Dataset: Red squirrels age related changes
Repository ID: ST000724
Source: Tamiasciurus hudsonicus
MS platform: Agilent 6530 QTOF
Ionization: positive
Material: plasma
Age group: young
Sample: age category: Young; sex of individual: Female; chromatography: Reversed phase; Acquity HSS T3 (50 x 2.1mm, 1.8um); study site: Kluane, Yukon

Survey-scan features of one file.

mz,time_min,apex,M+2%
131.076,1.72,8.0e4,-
268.104,1.81,1.0e4,-
153.065,1.83,3.2e4,-
137.046,1.87,1.2e5,1
269.089,1.87,4.5e4,3
284.099,1.87,9.8e3,-
559.152,1.88,2.0e4,8
162.058,1.92,1.3e5,5
262.165,2.02,1.1e4,-
141.959,2.04,2.0e4,-
169.047,2.14,2.5e4,-
172.977,2.17,8.9e3,8
209.092,2.23,3.5e4,14
192.066,2.25,1.0e4,-
173.078,2.32,1.9e4,-
125.986,2.37,1.7e4,-
121.019,2.52,1.1e4,-
125.954,2.54,1.5e4,-
188.034,2.57,2.1e4,-
166.053,2.57,1.8e6,1
120.049,2.57,3.8e5,-
149.027,2.57,1.6e4,-
131.017,2.57,1.1e4,-
146.084,2.57,9.4e3,-
172.977,2.77,9.5e3,-
232.154,2.85,9.5e3,-
141.959,3.22,2.0e4,-
220.119,3.38,5.9e4,2
242.100,3.38,2.8e4,-
169.047,3.63,1.3e4,-
205.097,3.69,1.7e6,36
188.071,3.69,7.6e5,-
189.070,3.69,3.4e5,-
409.187,3.69,4.9e4,67
227.079,3.69,4.1e4,38
159.091,3.69,1.2e4,-
146.061,3.69,1.1e4,-
215.097,3.83,9.2e3,-
139.073,3.84,6.7e4,-
287.074,3.89,1.7e4,-
157.083,3.89,1.6e4,-
220.120,3.95,2.6e5,1
309.059,4.11,4.4e4,4
304.104,4.11,9.4e3,-
244.155,4.15,1.1e4,-
247.144,4.21,3.4e4,2
147.057,4.48,1.2e4,-
114.092,4.59,3.1e5,1
136.074,4.59,1.8e5,-
227.176,4.59,7.6e4,2
249.158,4.59,4.6e4,-
246.170,4.67,1.2e4,-
202.048,4.93,8.7e4,2
180.066,4.93,8.6e4,1
105.034,4.93,2.6e4,-
261.041,4.95,1.2e4,-
84.960,5.30,1.0e4,-
125.986,5.34,3.0e4,-
263.118,5.36,2.3e4,-
261.124,5.36,1.4e4,-
121.051,5.47,8.3e5,-
139.061,5.47,7.7e5,1
120.053,5.49,9.5e3,-
138.063,5.49,1.1e4,-
172.985,5.53,9.4e3,-
194.084,5.78,1.6e4,-
216.064,5.78,9.6e3,-
160.133,6.50,1.1e4,-
197.115,6.79,5.2e4,2
196.095,7.34,1.1e4,-
174.112,7.34,1.1e4,-
197.079,8.46,2.7e4,-
157.085,8.47,1.2e4,-
234.079,8.65,9.7e3,-
539.194,8.66,1.3e4,-
329.140,8.67,3.3e5,3
715.274,8.67,1.7e5,12
283.134,8.67,1.6e5,-
311.129,8.67,1.5e5,4
369.132,8.67,1.2e5,4
285.149,8.67,9.9e4,3
364.176,8.67,6.4e4,-
267.138,8.67,6.0e4,-
343.155,8.67,2.7e4,6
239.144,8.67,2.4e4,-
712.264,8.67,1.7e4,-
366.126,8.67,1.6e4,-
265.123,8.67,1.2e4,-
182.565,8.68,1.9e4,-
427.091,8.70,1.0e4,-
143.107,9.07,1.0e4,-
183.099,9.07,1.0e4,-
371.147,9.08,1.0e4,-
331.154,9.09,3.0e4,4
303.160,9.09,2.3e4,4
185.115,10.25,2.8e4,-
229.142,10.40,2.3e4,-
229.141,10.54,1.9e4,-
185.117,10.96,1.9e4,-
189.112,10.96,1.5e4,-
211.095,10.96,2.0e5,2
171.102,10.96,7.1e4,2
134.547,10.96,9.0e3,-
125.096,10.97,1.0e4,-
223.094,11.15,2.9e4,-
201.112,11.16,9.4e3,-
227.126,11.28,1.2e4,-
163.039,11.31,1.1e4,-
217.048,11.32,2.4e4,-
197.115,11.58,1.1e4,-
151.076,12.29,9.4e3,-
249.111,12.31,1.2e4,-
299.111,12.84,1.4e4,3
215.105,12.86,1.6e4,-
225.111,13.17,9.7e3,-
236.072,13.70,1.3e4,-
214.090,13.71,9.2e3,-
133.065,13.74,1.1e4,-
246.022,13.74,9.4e3,-
385.199,14.03,3.4e4,6
363.218,14.04,7.2e4,7
163.112,14.46,1.3e4,-
265.106,14.63,1.9e4,-
261.111,14.70,1.2e4,-
265.106,14.80,2.2e4,-
213.147,14.81,1.9e4,-
192.139,14.84,1.5e4,-
239.126,15.09,1.9e4,-
245.079,15.16,1.6e4,-
155.571,15.21,1.8e4,-
253.142,15.22,1.3e5,2
213.149,15.22,5.3e4,2
231.159,15.22,9.1e3,-
315.112,15.23,9.4e3,-
362.254,15.33,1.7e4,-
158.154,15.43,2.8e4,-
180.136,15.44,1.3e4,-
328.249,15.48,9.1e3,7
179.107,15.71,5.3e4,2
277.142,15.93,1.0e4,-
266.173,16.01,9.2e3,-
172.977,16.28,1.4e4,-
282.205,16.31,1.1e4,-
228.196,16.31,1.0e4,-
409.163,16.63,1.2e4,5
194.118,16.78,1.1e4,-
175.112,16.83,4.2e4,-
271.132,16.88,1.2e4,-
126.977,16.99,1.0e4,-
267.158,17.09,1.5e4,-
141.959,17.16,4.7e4,-
325.199,17.24,1.9e4,-
182.985,17.42,1.2e4,-
300.200,17.46,2.2e4,7
333.168,17.48,1.8e4,-
311.186,17.48,1.5e4,5
149.060,17.53,1.1e4,-
195.103,17.54,2.7e5,2
167.070,17.54,3.3e4,-
158.055,17.54,1.4e4,-
290.269,17.60,9.1e3,-
386.291,17.61,1.9e4,4
311.219,17.64,2.0e4,-
390.285,17.64,1.3e4,5
271.227,17.64,1.3e4,-
172.170,17.72,1.3e4,-
344.281,17.83,1.5e4,-
815.085,18.04,1.6e4,-
815.336,18.04,1.6e4,-
239.162,18.14,2.7e4,-
158.998,18.30,1.3e4,-
337.106,18.33,3.1e4,4
239.163,18.34,1.6e4,-
616.179,18.42,2.4e5,9
614.182,18.42,1.4e4,-
684.165,18.42,1.4e4,13
538.280,18.56,1.4e4,12
357.205,18.56,1.3e4,-
498.289,18.57,2.1e4,11
480.279,18.58,1.1e4,12
416.215,18.59,1.5e4,-
459.200,18.59,1.1e4,-
437.196,18.59,9.5e4,5
415.212,18.59,5.9e4,5
432.239,18.59,3.0e4,6
302.216,18.59,2.2e4,8
126.978,18.76,9.9e3,-
477.300,18.78,9.2e3,-
477.300,18.88,9.2e3,-
358.296,18.92,1.6e4,4
580.370,19.01,2.5e4,-
477.301,19.04,8.9e3,-
249.183,19.29,1.2e4,-
125.987,19.37,9.4e4,-
299.163,19.37,1.2e4,-
418.317,19.44,6.7e4,5
84.960,19.45,3.4e4,-
299.201,19.47,1.3e4,8
143.961,19.50,1.1e4,-
331.189,19.52,2.9e4,5
309.207,19.52,1.8e4,5
503.335,19.69,2.6e4,8
445.332,19.70,3.2e4,6
184.988,19.76,9.3e3,-
331.189,19.77,5.0e4,5
291.196,19.77,2.5e4,-
235.170,19.85,1.9e4,-
261.147,19.86,1.4e4,-
481.354,20.03,1.5e5,6
503.336,20.03,9.0e4,7
983.680,20.03,6.8e4,22
961.698,20.03,1.0e4,25
565.306,20.03,8.9e3,11
335.220,20.25,1.1e4,-
337.235,20.40,9.8e3,-
301.142,20.80,3.2e4,-
279.160,20.80,9.7e3,-
994.929,20.85,1.2e4,-
844.760,20.86,2.0e4,-
267.172,20.86,9.9e3,-
995.400,20.88,1.2e4,-
339.251,20.88,9.7e3,-
335.126,20.89,8.9e3,-
301.141,20.96,3.2e4,-
279.160,20.96,1.0e4,-
357.205,21.29,1.1e4,-
339.251,21.30,1.7e4,-
269.210,21.47,9.7e3,-
319.225,21.60,1.9e4,-
279.232,21.60,1.3e4,7
468.309,21.65,2.1e4,6
490.291,21.65,1.2e4,7
518.325,21.71,1.1e5,6
540.307,21.71,5.9e4,6
278.640,21.71,1.2e4,-
335.221,21.71,9.5e3,-
309.205,21.79,1.3e5,3
199.169,21.79,1.7e4,-
111.117,21.79,1.0e4,-
319.225,21.80,1.4e4,-
357.279,21.81,1.5e4,-
415.283,21.81,1.6e4,-
321.241,21.82,3.7e4,-
380.257,21.83,2.0e4,-
280.159,21.84,2.2e4,-
339.159,21.84,2.1e4,38
239.133,21.84,1.0e4,-
385.203,21.86,2.4e4,-
540.308,21.86,3.7e5,6
363.222,21.86,1.6e4,-
518.326,21.87,8.2e5,6
278.640,21.87,5.3e4,-
537.299,21.87,2.9e4,-
546.284,21.87,9.8e3,-
795.955,21.87,9.1e3,-
476.278,21.90,3.4e4,7
211.028,21.91,9.1e3,-
401.199,21.92,2.5e5,7
379.216,21.92,1.2e5,8
779.405,21.92,7.3e4,20
396.243,21.92,4.4e4,-
417.165,21.92,1.6e4,12
321.241,21.93,4.7e4,5
494.325,21.93,2.8e4,7
516.307,21.94,1.8e4,-
373.236,21.95,1.2e4,-
542.324,22.01,2.3e5,-
279.648,22.01,4.9e4,-
520.341,22.01,6.8e5,5
539.313,22.01,1.8e4,-
288.634,22.01,1.3e4,-
544.341,22.04,2.2e5,6
482.325,22.04,8.0e4,5
566.322,22.04,6.3e4,-
478.293,22.04,3.1e4,6
504.307,22.04,2.7e4,6
291.647,22.05,2.0e4,-
502.293,22.06,1.9e4,-
385.292,22.06,1.3e4,-
184.985,22.08,1.4e4,39
416.373,22.09,3.1e4,-
143.959,22.09,1.7e4,-
429.319,22.10,5.0e4,6
321.240,22.10,4.0e4,-
281.247,22.10,1.1e4,-
337.236,22.10,1.0e4,-
473.345,22.11,6.3e4,5
468.390,22.11,1.7e4,-
512.416,22.11,1.1e4,8
279.648,22.12,5.5e4,-
517.371,22.12,3.3e4,-
288.634,22.12,1.4e4,-
542.323,22.13,3.3e5,-
539.314,22.13,4.1e4,-
798.977,22.13,1.8e4,-
548.299,22.13,1.4e4,-
520.340,22.14,1.9e6,6
810.976,22.14,9.8e3,-
544.340,22.16,6.0e5,6
568.338,22.16,5.2e4,-
551.313,22.16,1.6e4,-
566.322,22.16,8.5e4,-
997.624,22.16,3.0e4,-
561.395,22.16,1.3e4,-
283.263,22.16,9.4e3,-
478.294,22.17,1.2e5,5
500.276,22.17,1.9e4,-
291.648,22.17,1.3e4,-
502.295,22.18,5.1e4,-
526.295,22.18,1.6e4,-
496.341,22.19,6.2e5,5
991.672,22.19,4.6e4,17
527.306,22.19,1.3e4,-
518.323,22.20,1.4e5,-
267.647,22.20,2.9e4,-
508.340,22.21,1.3e4,-
415.214,22.22,5.8e4,8
323.256,22.22,1.4e4,-
393.233,22.22,9.3e3,-
507.330,22.23,8.9e3,-
551.355,22.25,9.4e3,-
125.986,22.26,4.9e4,-
546.358,22.26,3.3e4,-
84.960,22.26,2.2e4,-
143.959,22.26,2.1e4,-
184.985,22.26,1.8e4,-
387.252,22.26,1.2e4,-
141.959,22.26,1.0e4,-
321.241,22.27,5.5e4,-
267.648,22.29,6.2e4,-
276.634,22.29,1.2e4,-
518.324,22.30,4.2e5,-
515.313,22.30,5.8e4,-
762.978,22.30,3.1e4,-
524.301,22.30,2.2e4,-
771.965,22.30,1.5e4,-
765.986,22.30,1.3e4,-
496.341,22.31,2.4e6,5
991.674,22.31,1.3e6,19
949.624,22.32,8.9e3,17
454.293,22.33,2.3e4,5
297.148,22.33,8.8e3,-
522.357,22.34,1.2e5,-
540.320,22.36,1.3e4,-
546.357,22.36,2.6e5,6
568.339,22.37,1.1e5,-
292.655,22.37,2.2e4,-
504.311,22.38,1.3e4,-
570.357,22.39,8.7e4,8
592.340,22.39,5.5e4,-
385.293,22.39,9.4e3,-
528.319,22.40,2.3e4,-
529.346,22.40,1.9e4,-
506.361,22.40,1.0e4,-
429.314,22.41,1.3e4,-
471.348,22.41,8.8e3,102
280.655,22.42,6.4e4,-
290.640,22.42,8.9e3,-
522.357,22.43,1.6e6,5
544.339,22.43,4.0e5,-
541.329,22.43,5.1e4,-
550.315,22.43,2.2e4,-
802.000,22.43,2.1e4,-
805.007,22.43,1.1e4,-
810.988,22.43,9.7e3,-
289.642,22.44,2.0e4,-
480.310,22.45,8.6e4,4
354.410,22.45,1.3e4,-
502.293,22.46,1.9e4,-
548.371,22.46,1.8e4,-
513.357,22.48,2.0e4,-
367.191,22.50,2.1e4,39
308.191,22.50,9.9e3,-
572.371,22.51,1.8e4,-
594.350,22.51,1.8e4,-
401.267,22.51,1.0e4,-
510.357,22.52,4.1e5,5
532.339,22.52,3.0e5,5
377.267,22.52,1.4e5,-
274.655,22.52,3.5e4,-
355.284,22.52,2.2e4,-
529.329,22.52,1.3e4,-
512.461,22.52,9.6e3,-
468.311,22.53,8.8e3,-
548.372,22.56,2.1e5,6
293.663,22.56,2.4e4,-
482.362,22.56,2.4e4,-
504.343,22.56,1.8e4,-
570.355,22.56,1.9e5,7
351.254,22.57,1.0e4,15
279.232,22.58,7.6e4,4
335.153,22.58,3.9e4,38
317.180,22.58,3.1e4,-
261.221,22.58,1.2e4,-
546.355,22.60,4.1e5,-
420.776,22.60,2.0e4,-
524.373,22.61,6.8e5,6
543.344,22.61,2.4e4,-
552.330,22.61,1.0e4,-
281.663,22.61,4.5e4,-
